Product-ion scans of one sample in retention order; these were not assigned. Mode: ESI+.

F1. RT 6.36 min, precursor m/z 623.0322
strong (>30%): 325.203 540.004 623.031
medium (5-30%): 331.943 393.962 413.971 455.982 475.989 477.984 558.015

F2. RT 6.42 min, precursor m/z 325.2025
strong (>30%): 325.202
medium (5-30%): 107.056 119.053 130.975 157.075 186.901 214.938 244.943 282.301 323.188

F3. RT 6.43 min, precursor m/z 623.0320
strong (>30%): 540.004 623.032
medium (5-30%): 325.202 393.962 413.971 455.984 475.990 477.985 541.007 558.015

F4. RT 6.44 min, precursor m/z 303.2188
strong (>30%): 105.038 107.054 119.056 131.058 133.072 145.075 157.077 159.091 173.072 175.089

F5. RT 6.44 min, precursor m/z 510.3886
strong (>30%): 104.075 184.052 510.388
medium (5-30%): 86.061 105.077 124.970
weak (<5%): 98.950 106.081 171.092 185.057

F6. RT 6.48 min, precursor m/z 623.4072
strong (>30%): 323.187 540.003
medium (5-30%): 324.190 325.201 341.198 393.963 455.983 475.989 477.985 558.016

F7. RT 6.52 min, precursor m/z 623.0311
strong (>30%): 540.004 623.033
medium (5-30%): 331.942 393.963 413.967 415.963 455.983 475.987 477.986 558.015

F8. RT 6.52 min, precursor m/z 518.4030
strong (>30%): 104.075 518.404
medium (5-30%): 132.073 355.243 385.268 421.768 487.289 487.794
weak (<5%): 387.273 421.266

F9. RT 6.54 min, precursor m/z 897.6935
strong (>30%): 317.293
medium (5-30%): 93.021 299.281 318.296
weak (<5%): 75.007 85.065 133.021 395.309 471.325

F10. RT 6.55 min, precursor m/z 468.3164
strong (>30%): 336.268 336.770 402.291
medium (5-30%): 205.126 253.140 339.277 355.243 373.253 402.794 468.316

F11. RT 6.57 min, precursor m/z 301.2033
strong (>30%): 107.054 119.056 145.074 149.070 163.087 175.088 189.106
medium (5-30%): 105.038 131.057 159.092

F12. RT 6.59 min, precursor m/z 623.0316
strong (>30%): 540.004 623.031
medium (5-30%): 393.960 413.968 415.964 455.983 475.990 477.985 541.009 558.016

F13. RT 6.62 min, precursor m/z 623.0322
strong (>30%): 540.004 623.032
medium (5-30%): 393.963 413.970 415.966 455.981 475.991 477.985 541.010 558.014

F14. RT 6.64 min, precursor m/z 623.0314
strong (>30%): 540.004 623.031
medium (5-30%): 393.964 413.970 415.965 455.982 475.989 477.985 541.006 558.015

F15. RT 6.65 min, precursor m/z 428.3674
strong (>30%): 84.993 428.367
medium (5-30%): 144.076 369.292
weak (<5%): 81.033 85.997 95.052 267.251 311.282 370.297

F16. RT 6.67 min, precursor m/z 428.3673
strong (>30%): 84.993 428.368
medium (5-30%): 144.075 267.253 369.290
weak (<5%): 85.997 268.257 285.267 370.295

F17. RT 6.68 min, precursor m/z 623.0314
strong (>30%): 540.003 623.031
medium (5-30%): 393.962 413.971 415.965 455.982 475.990 477.985 541.009 558.013

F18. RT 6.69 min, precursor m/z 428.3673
strong (>30%): 84.993 428.367
medium (5-30%): 144.075 267.253 369.292
weak (<5%): 85.997 285.263 370.293

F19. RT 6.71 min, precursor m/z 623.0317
strong (>30%): 540.004 623.033
medium (5-30%): 323.186 393.962 413.969 415.964 455.983 475.988 477.984 558.015

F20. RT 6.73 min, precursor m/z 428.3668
strong (>30%): 84.993 428.367
medium (5-30%): 85.998 130.973 144.074 367.181 369.287 370.293 385.162
weak (<5%): 339.158

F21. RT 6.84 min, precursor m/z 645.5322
strong (>30%): 104.075 262.238 264.252 280.248 500.479 502.495 503.498 518.492 520.505 521.511

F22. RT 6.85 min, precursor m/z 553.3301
strong (>30%): 119.055 145.074 157.075 169.077 171.093 181.079 197.110 207.096 211.128 553.328

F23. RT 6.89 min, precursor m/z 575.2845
strong (>30%): 166.061 248.077 539.310 575.285
medium (5-30%): 135.015 138.065 279.120 301.107 372.245 404.270

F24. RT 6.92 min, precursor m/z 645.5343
strong (>30%): 262.238 264.255 280.249 500.481 502.496 518.491 520.506 521.508
medium (5-30%): 265.254 503.497

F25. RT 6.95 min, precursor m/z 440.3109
strong (>30%): 440.311
medium (5-30%): 152.043 360.316 376.311
weak (<5%): 124.007 194.092 236.146 362.295 377.311 425.289

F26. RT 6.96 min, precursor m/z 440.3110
strong (>30%): 440.311
medium (5-30%): 152.043 360.315 376.311
weak (<5%): 124.009 166.061 194.094 236.144 377.313 425.288

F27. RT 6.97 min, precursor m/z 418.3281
strong (>30%): 336.316 354.327
medium (5-30%): 108.016 337.319 355.330
weak (<5%): 90.003 356.332 418.327

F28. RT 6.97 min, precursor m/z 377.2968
strong (>30%): 123.051 179.120 321.231 377.296
medium (5-30%): 107.054 124.056 180.125 322.234 339.181 359.284

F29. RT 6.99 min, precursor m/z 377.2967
strong (>30%): 123.051 321.230 377.295
medium (5-30%): 95.053 109.033 137.070 179.120 303.217 322.235 359.283

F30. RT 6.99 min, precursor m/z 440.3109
strong (>30%): 440.310
medium (5-30%): 84.992 152.042 360.314 376.311 377.291 421.260
weak (<5%): 166.063 355.155 423.268

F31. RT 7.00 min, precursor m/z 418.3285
strong (>30%): 336.316 354.327
medium (5-30%): 108.016 119.053 337.319 355.330 399.275 400.314
weak (<5%): 90.002 331.203

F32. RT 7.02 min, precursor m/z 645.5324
strong (>30%): 262.237 264.252 280.251 500.481 502.495 503.499 518.492 520.505 521.509
medium (5-30%): 519.497

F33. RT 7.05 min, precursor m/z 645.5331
strong (>30%): 262.237 264.253 280.248 500.481 502.495 503.499 518.490 520.505 521.511
medium (5-30%): 501.480

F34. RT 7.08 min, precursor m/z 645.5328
strong (>30%): 262.237 264.255 280.248 500.478 502.496 503.498 518.491 520.507
medium (5-30%): 501.484 521.507

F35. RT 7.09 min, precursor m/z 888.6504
strong (>30%): 104.075 510.385 520.507 888.651
medium (5-30%): 184.052 368.039 482.353 502.488 511.385 870.632

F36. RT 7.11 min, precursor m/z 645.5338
strong (>30%): 262.237 264.253 280.249 500.478 502.492 503.497 518.492 520.505 521.509
medium (5-30%): 501.487

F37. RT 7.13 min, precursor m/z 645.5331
strong (>30%): 264.254 280.250 500.479 502.496 503.497 518.490 520.506 521.509
medium (5-30%): 262.239 501.485

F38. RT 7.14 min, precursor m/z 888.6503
strong (>30%): 104.075 888.650
medium (5-30%): 184.051 337.168 368.048 482.360 502.491 510.395 511.390 520.509

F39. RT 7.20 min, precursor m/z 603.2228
strong (>30%): 498.200 499.207 527.205 603.223
medium (5-30%): 483.214 500.212 528.212 529.194 543.202 544.207

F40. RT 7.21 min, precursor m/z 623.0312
strong (>30%): 540.004 623.032
medium (5-30%): 393.964 413.970 415.967 455.982 475.989 477.986 541.006 558.014

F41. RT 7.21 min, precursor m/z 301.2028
strong (>30%): 105.037 107.054 119.056 133.074 145.074 147.090 157.077 159.092 163.088 175.089

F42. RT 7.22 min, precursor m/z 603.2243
strong (>30%): 498.200 499.209 527.206 603.224
medium (5-30%): 343.183 500.216 526.200 528.208 529.216 543.201

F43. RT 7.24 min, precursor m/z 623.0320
strong (>30%): 477.985 540.005 623.032
medium (5-30%): 393.963 413.971 415.965 455.982 475.990 541.008 558.017

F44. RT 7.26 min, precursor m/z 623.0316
strong (>30%): 477.985 540.004 558.015 623.032
medium (5-30%): 393.963 413.970 415.965 455.981 475.988 541.006

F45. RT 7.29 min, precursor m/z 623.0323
strong (>30%): 477.985 540.004 558.014 623.032
medium (5-30%): 393.964 413.969 415.965 455.982 475.990 541.006

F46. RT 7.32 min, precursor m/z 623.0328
strong (>30%): 477.985 540.004 623.032
medium (5-30%): 331.942 393.963 413.968 415.966 455.984 475.990 558.014

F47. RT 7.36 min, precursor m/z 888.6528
strong (>30%): 104.075 184.050 482.356 510.388 888.649
medium (5-30%): 368.040 483.361 502.496 520.507 871.648

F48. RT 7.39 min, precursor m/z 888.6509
strong (>30%): 104.075 184.051 482.356 888.652
medium (5-30%): 483.361 499.355 502.495 510.386 511.395 520.506

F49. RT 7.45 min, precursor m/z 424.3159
strong (>30%): 424.315
medium (5-30%): 136.046 360.314
weak (<5%): 150.062 178.098 206.132 220.149 346.296 361.319 409.290

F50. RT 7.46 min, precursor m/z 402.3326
strong (>30%): 338.331
medium (5-30%): 108.016 339.335
weak (<5%): 340.339

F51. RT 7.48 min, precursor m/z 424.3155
strong (>30%): 424.316
medium (5-30%): 136.046 360.313
weak (<5%): 150.063 178.097 206.133 220.150 346.296 361.317 409.293

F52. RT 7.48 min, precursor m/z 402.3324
strong (>30%): 338.331
medium (5-30%): 108.017 339.334
weak (<5%): 320.322 340.339

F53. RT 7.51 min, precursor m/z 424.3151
strong (>30%): 424.315
medium (5-30%): 360.317 361.313 367.184
weak (<5%): 149.109 173.069 178.099 206.136 220.147 409.297

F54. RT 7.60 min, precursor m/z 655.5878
strong (>30%): 339.182 339.276 340.278 341.199
medium (5-30%): 340.183 342.202 355.181 357.195 652.545 653.443

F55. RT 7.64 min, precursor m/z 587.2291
strong (>30%): 587.228
medium (5-30%): 455.220 483.215 484.216 511.212 512.213 527.205 528.205 543.235 544.240

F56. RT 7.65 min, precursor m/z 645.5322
strong (>30%): 262.237 264.253 280.248 500.478 502.496 503.497 518.489 520.506
medium (5-30%): 501.482 521.510

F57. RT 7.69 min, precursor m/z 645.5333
strong (>30%): 262.239 264.254 280.250 500.478 502.494 503.498 518.490 520.505 521.510 643.432

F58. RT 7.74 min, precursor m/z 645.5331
strong (>30%): 262.237 264.253 280.250 500.479 502.493 503.498 518.488 520.506 521.510
medium (5-30%): 519.492

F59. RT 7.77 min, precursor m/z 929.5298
strong (>30%): 929.530
medium (5-30%): 184.050 566.545 653.318 679.332
weak (<5%): 355.175 654.313 667.609 680.343 767.474

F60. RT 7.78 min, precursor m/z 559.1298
strong (>30%): 559.130
weak (<5%): 225.041 285.998 286.992 301.053 356.060 357.058 401.245 485.316 501.360

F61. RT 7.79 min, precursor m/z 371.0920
strong (>30%): 266.984 284.997 299.048
medium (5-30%): 73.009 167.030 267.984 268.964 281.040 284.013 285.996

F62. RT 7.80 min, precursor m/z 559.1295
strong (>30%): 559.131
weak (<5%): 133.075 199.131 225.038 273.130 357.065 383.266 463.246 556.356 557.367

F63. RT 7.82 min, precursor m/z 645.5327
strong (>30%): 262.238 264.253 280.251 500.483 502.495 518.489 519.494 520.505 521.508 522.526

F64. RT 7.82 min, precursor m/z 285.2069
strong (>30%): 95.053 105.037 107.054 119.056 121.070 133.071 159.093 171.094 185.113 227.161

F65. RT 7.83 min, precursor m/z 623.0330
strong (>30%): 477.985 540.004 558.014 623.033
medium (5-30%): 331.941 393.963 413.970 415.965 455.982 475.989

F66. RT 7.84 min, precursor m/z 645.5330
strong (>30%): 262.237 264.253 280.249 500.480 502.494 503.500 518.492 520.505 521.508 522.519

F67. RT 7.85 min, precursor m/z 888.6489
strong (>30%): 104.074 510.387 888.651
medium (5-30%): 184.050 482.355 483.357 502.495 520.505 521.511 871.646

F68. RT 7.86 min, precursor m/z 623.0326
strong (>30%): 477.985 540.004 623.032
medium (5-30%): 393.963 413.971 415.966 455.983 475.990 541.008 558.015

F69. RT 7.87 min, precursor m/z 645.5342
strong (>30%): 262.237 264.251 280.249 500.481 501.484 502.495 503.498 518.491 520.507 522.521

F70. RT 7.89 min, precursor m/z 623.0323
strong (>30%): 477.984 540.004 623.031
medium (5-30%): 331.943 393.963 413.972 415.965 455.981 475.990 558.015

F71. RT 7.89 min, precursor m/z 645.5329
strong (>30%): 262.238 264.253 280.251 500.482 501.487 502.493 518.491 520.503 521.508 522.521

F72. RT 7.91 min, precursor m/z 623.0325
strong (>30%): 477.986 540.005 623.032
medium (5-30%): 331.944 393.964 413.969 415.965 455.981 475.991 558.017

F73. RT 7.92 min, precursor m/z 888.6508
strong (>30%): 104.074 888.649
medium (5-30%): 184.053 482.356 502.497 510.389 511.393 520.507 521.513 870.637

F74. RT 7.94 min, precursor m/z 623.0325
strong (>30%): 477.985 540.004 623.031
medium (5-30%): 393.963 413.969 415.964 455.983 475.990 541.006 558.015

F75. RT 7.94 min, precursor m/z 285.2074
strong (>30%): 105.038 107.055 121.071 131.057 133.074 143.061 157.078 159.091 163.086 171.091

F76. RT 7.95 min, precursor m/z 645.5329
strong (>30%): 262.238 264.253 280.252 500.481 501.485 502.495 503.495 518.489 520.504 522.519

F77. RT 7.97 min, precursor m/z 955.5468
strong (>30%): 955.546
medium (5-30%): 679.335
weak (<5%): 162.110 339.182 347.087 390.023 680.338 681.345 793.500 794.492

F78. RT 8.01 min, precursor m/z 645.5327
strong (>30%): 262.237 264.254 280.249 500.479 502.496 503.500 518.491 520.505 522.520
medium (5-30%): 521.506

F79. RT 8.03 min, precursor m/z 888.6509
strong (>30%): 104.075 482.356 510.391 888.653
medium (5-30%): 184.051 483.358 511.387 520.503 521.509 871.638

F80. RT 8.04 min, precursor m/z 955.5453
strong (>30%): 955.548
medium (5-30%): 184.050 325.205 339.181 390.037 541.366 542.368 679.334 952.662 953.551

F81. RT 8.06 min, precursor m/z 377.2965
strong (>30%): 179.120
medium (5-30%): 123.051 180.124 321.229 377.296
weak (<5%): 109.033 137.069 145.075 193.138 359.284

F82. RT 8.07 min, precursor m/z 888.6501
strong (>30%): 104.075 482.357 510.391 888.647
medium (5-30%): 184.050 511.393 520.508 702.609 870.637 871.652

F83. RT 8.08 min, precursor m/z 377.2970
strong (>30%): 123.051 321.232 377.296
medium (5-30%): 119.055 121.072 124.054 137.068 179.120 322.234 359.285

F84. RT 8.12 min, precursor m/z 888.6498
strong (>30%): 104.076 482.357 888.653
medium (5-30%): 184.052 483.362 510.390 518.489 520.508 701.609 870.639

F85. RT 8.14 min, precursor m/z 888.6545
strong (>30%): 104.075 482.352 888.653
medium (5-30%): 184.050 483.360 510.390 520.504 701.608 702.615 870.647

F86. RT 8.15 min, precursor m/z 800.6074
strong (>30%): 800.608
medium (5-30%): 104.075 132.072 184.053
weak (<5%): 357.195 447.283 797.488 797.532 797.623 798.598

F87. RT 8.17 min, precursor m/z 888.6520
strong (>30%): 104.075 482.354 888.649
medium (5-30%): 184.051 502.492 510.392 511.395 520.505 701.613 870.643

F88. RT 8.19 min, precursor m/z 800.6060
strong (>30%): 800.609
medium (5-30%): 104.075 132.074 184.051 333.229
weak (<5%): 86.062 105.039 161.108 175.125 798.620

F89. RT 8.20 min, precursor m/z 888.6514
strong (>30%): 104.075 482.357 888.648
medium (5-30%): 184.052 483.359 510.388 511.393 520.509 701.613 871.637

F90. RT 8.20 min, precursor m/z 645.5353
strong (>30%): 262.238 264.254 280.248 500.481 502.496 503.500 518.491 519.496 520.505 522.521

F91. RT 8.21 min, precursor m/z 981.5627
strong (>30%): 981.562
medium (5-30%): 679.334
weak (<5%): 104.077 226.929 680.332 681.334 705.350 706.351 819.509 820.518

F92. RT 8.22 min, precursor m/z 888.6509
strong (>30%): 104.075 482.356 510.390 888.650
medium (5-30%): 184.051 483.359 511.391 520.506 701.606 870.636

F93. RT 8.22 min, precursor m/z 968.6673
strong (>30%): 544.361 968.663
medium (5-30%): 104.074 132.075 314.086 545.361 546.367 562.375 563.374
weak (<5%): 518.491

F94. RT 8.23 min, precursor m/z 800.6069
strong (>30%): 800.607
medium (5-30%): 104.075 132.073 184.051
weak (<5%): 133.074 145.073 178.084 333.230 797.531 798.538

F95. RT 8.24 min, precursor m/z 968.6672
strong (>30%): 544.361 968.662
medium (5-30%): 104.075 314.091 545.365 546.367 562.372 563.378
weak (<5%): 132.074 301.195

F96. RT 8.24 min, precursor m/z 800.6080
strong (>30%): 800.607
medium (5-30%): 104.075 132.074 184.051
weak (<5%): 178.081 308.284 355.187 797.496 797.628 798.478

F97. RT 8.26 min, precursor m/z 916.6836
strong (>30%): 104.074 510.391 916.682
medium (5-30%): 184.051 511.393 548.540 549.535 898.678 899.663 914.620

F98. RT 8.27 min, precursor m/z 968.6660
strong (>30%): 544.362 968.664
medium (5-30%): 104.076 132.073 314.088 545.364 562.374 563.378
weak (<5%): 178.084 546.367

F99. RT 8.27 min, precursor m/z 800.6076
strong (>30%): 800.608
medium (5-30%): 104.075 132.074 184.052
weak (<5%): 105.079 178.082 355.180 472.354 797.009 797.512

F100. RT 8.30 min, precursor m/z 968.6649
strong (>30%): 544.360 562.374 968.669
medium (5-30%): 104.074 314.087 545.365 563.370
weak (<5%): 132.075 518.484 546.359

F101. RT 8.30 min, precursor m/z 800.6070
strong (>30%): 800.606
medium (5-30%): 104.075 132.074 184.052
weak (<5%): 86.061 105.074 355.173 796.847 797.184 798.521

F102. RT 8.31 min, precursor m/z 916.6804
strong (>30%): 104.075 510.390 916.683
medium (5-30%): 184.051 368.043 511.392 548.536 572.348 914.661
weak (<5%): 333.230

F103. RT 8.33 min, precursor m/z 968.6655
strong (>30%): 544.362 968.668
medium (5-30%): 104.076 132.073 314.086 545.362 562.371 563.375
weak (<5%): 518.487 546.369

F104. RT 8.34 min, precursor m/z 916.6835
strong (>30%): 104.075 510.389 916.683
medium (5-30%): 184.051 511.391 548.536 572.342 898.670 899.676 913.539

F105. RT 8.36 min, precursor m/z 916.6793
strong (>30%): 104.076 510.388 916.682
medium (5-30%): 184.051 333.230 511.389 530.535 548.538 572.340 898.678

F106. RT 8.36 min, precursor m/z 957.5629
strong (>30%): 957.561
medium (5-30%): 655.336
weak (<5%): 184.051 390.023 656.331 679.323 680.340 705.344 901.571 954.593

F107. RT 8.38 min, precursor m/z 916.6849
strong (>30%): 104.074 510.389 916.681
medium (5-30%): 184.048 511.396 530.530 548.536 549.542 898.666 899.674

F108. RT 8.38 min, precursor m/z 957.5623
strong (>30%): 957.562
medium (5-30%): 140.042 158.939 226.934 406.206 518.490 655.333 679.331 763.522
weak (<5%): 532.360

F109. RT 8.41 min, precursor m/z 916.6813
strong (>30%): 104.075 510.391 916.680
medium (5-30%): 184.050 369.269 511.392 548.538 572.351 899.672
weak (<5%): 530.526

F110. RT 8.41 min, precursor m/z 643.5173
strong (>30%): 262.239 264.254 280.249 500.478 501.486 502.498 518.492 519.494 520.503 522.521

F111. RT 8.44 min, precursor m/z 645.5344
strong (>30%): 262.237 264.254 500.478 502.497 518.489 520.508 522.520 642.423 642.927 643.428

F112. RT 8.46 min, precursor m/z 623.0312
strong (>30%): 477.985 540.003 558.015 623.032
medium (5-30%): 331.943 393.963 413.971 415.966 455.981 475.989

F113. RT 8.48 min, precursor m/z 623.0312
strong (>30%): 477.985 540.003 623.031
medium (5-30%): 393.964 415.965 455.981 475.991 558.015 620.411 620.912

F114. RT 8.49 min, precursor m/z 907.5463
strong (>30%): 907.544
medium (5-30%): 659.369
weak (<5%): 104.077 313.261 651.296 660.366 661.365 745.495 851.559 904.617

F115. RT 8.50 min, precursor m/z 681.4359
strong (>30%): 681.434
medium (5-30%): 173.069 355.185 367.310 369.191 370.202 429.223 621.415 678.566 679.493

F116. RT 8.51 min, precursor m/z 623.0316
strong (>30%): 477.985 540.004 558.015 623.032
medium (5-30%): 393.962 413.970 415.968 455.983 475.990 541.010

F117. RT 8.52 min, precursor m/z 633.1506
strong (>30%): 633.149
weak (<5%): 147.092 224.046 357.059 373.089 505.482 598.400 598.892 631.406 631.469

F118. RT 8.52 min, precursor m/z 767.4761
strong (>30%): 767.474
medium (5-30%): 491.258 492.260 517.275
weak (<5%): 184.052 307.214 518.276 605.416 764.585 765.505

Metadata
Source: Sarcophyton trocheliophorum
Instrument: maXis
Latitude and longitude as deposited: 7.31 N, 134.52 E
Method: C18 reverse phase, ESI positive, maXis
Material: soft coral tissue, dried
Extract: dichloromethane-methanol (1:1)
Study: Sarcophyton coral samples from Palau
Keywords: coral
